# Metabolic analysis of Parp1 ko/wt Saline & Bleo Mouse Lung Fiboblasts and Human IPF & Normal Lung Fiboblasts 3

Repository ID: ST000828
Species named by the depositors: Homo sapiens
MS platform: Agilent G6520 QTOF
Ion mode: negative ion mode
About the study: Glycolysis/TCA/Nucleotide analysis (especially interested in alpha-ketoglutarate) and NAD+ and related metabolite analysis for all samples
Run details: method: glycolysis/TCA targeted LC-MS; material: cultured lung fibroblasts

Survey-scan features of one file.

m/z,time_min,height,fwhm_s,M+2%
195.030,32.08,6.2e2,7,-
197.807,32.08,5.4e2,10,-
325.017,32.09,9.7e2,17,-
209.067,32.11,7.1e2,45,-
968.993,32.11,6.2e2,10,-
183.004,32.11,6.0e2,8,-
249.973,32.11,5.1e2,36,-
235.178,32.13,1.1e3,20,-
305.018,32.13,1.0e3,37,-
884.006,32.13,8.7e2,84,-
258.921,32.13,5.6e2,14,-
984.990,32.13,5.5e2,12,-
1005.012,32.13,5.4e2,83,-
449.096,32.13,5.4e2,9,-
316.061,32.14,8.1e2,34,-
305.246,32.14,6.8e2,40,-
593.976,32.14,6.3e2,35,-
757.971,32.14,5.9e2,11,-
152.928,32.14,5.7e2,12,-
423.085,32.16,6.6e2,5,-
187.097,32.16,6.3e2,8,-
281.248,32.18,1.2e3,84,-
277.047,32.18,5.9e2,28,-
176.990,32.21,8.1e2,22,-
197.809,32.21,5.5e2,19,-
223.021,32.23,1.0e3,27,-
113.021,32.23,8.9e2,22,-
183.007,32.23,6.6e2,5,-
152.932,32.23,5.9e2,49,-
707.995,32.23,5.5e2,7,-
112.985,32.24,7.1e2,41,-
994.028,32.24,6.5e2,51,-
195.031,32.24,6.0e2,6,-
195.905,32.24,5.9e2,10,-
174.992,32.26,7.8e2,11,-
709.945,32.29,6.9e2,20,-
1036.059,32.29,6.8e2,13,-
181.006,32.29,6.5e2,22,-
303.234,32.29,5.9e2,19,-
1090.035,32.29,5.2e2,9,-
298.998,32.31,1.0e3,12,-
235.180,32.33,1.1e3,53,-
276.047,32.33,7.5e2,32,-
339.030,32.33,7.0e2,46,-
130.087,32.33,5.8e2,19,-
171.101,32.34,8.7e2,50,-
340.997,32.34,6.0e2,16,-
316.065,32.34,5.7e2,5,-
423.092,32.36,1.1e3,39,-
481.966,32.36,5.5e2,9,-
116.074,32.36,5.3e2,5,-
1010.015,32.38,5.1e2,28,-
345.090,32.39,1.2e3,8,-
176.992,32.39,8.4e2,6,-
286.101,32.41,7.0e2,34,-
603.963,32.44,5.4e2,7,-
271.086,32.48,7.3e2,9,-
174.991,32.49,1.0e3,6,-
223.020,32.49,8.8e2,18,-
183.005,32.49,7.6e2,17,-
195.904,32.49,5.6e2,9,-
345.085,32.51,1.1e3,10,-
325.015,32.51,9.8e2,18,-
316.064,32.51,7.2e2,6,-
151.052,32.51,6.1e2,10,-
897.019,32.56,1.3e3,10,-
311.170,32.56,1.1e3,8,-
693.971,32.56,1.1e3,67,-
242.175,32.56,1.0e3,25,-
603.957,32.56,9.9e2,47,-
593.974,32.56,9.1e2,7,-
469.944,32.56,7.7e2,11,-
303.231,32.56,6.6e2,19,-
968.989,32.56,6.5e2,7,-
481.962,32.56,6.0e2,20,-
286.915,32.58,7.0e2,7,-
195.809,32.58,5.8e2,40,-
347.007,32.59,6.0e2,23,-
599.100,32.59,5.5e2,6,-
250.982,32.59,5.2e2,10,-
176.988,32.61,7.9e2,29,-
174.952,32.61,7.1e2,13,-
271.082,32.61,6.3e2,7,-
380.993,32.61,6.0e2,5,-
329.092,32.61,5.9e2,29,-
347.085,32.63,6.0e2,25,-
341.011,32.63,5.7e2,5,-
137.891,32.64,7.5e2,50,-
388.128,32.64,6.7e2,8,-
286.911,32.66,5.2e2,9,-
173.956,32.68,7.6e2,9,-
271.155,32.68,6.3e2,25,-
183.004,32.69,6.5e2,7,-
262.064,32.69,6.4e2,12,-
181.005,32.71,5.7e2,14,-
197.806,32.71,5.5e2,15,-
151.049,32.73,8.0e2,10,-
858.969,32.73,6.0e2,4,-
960.972,32.73,5.9e2,8,-
92.928,32.73,5.2e2,31,-
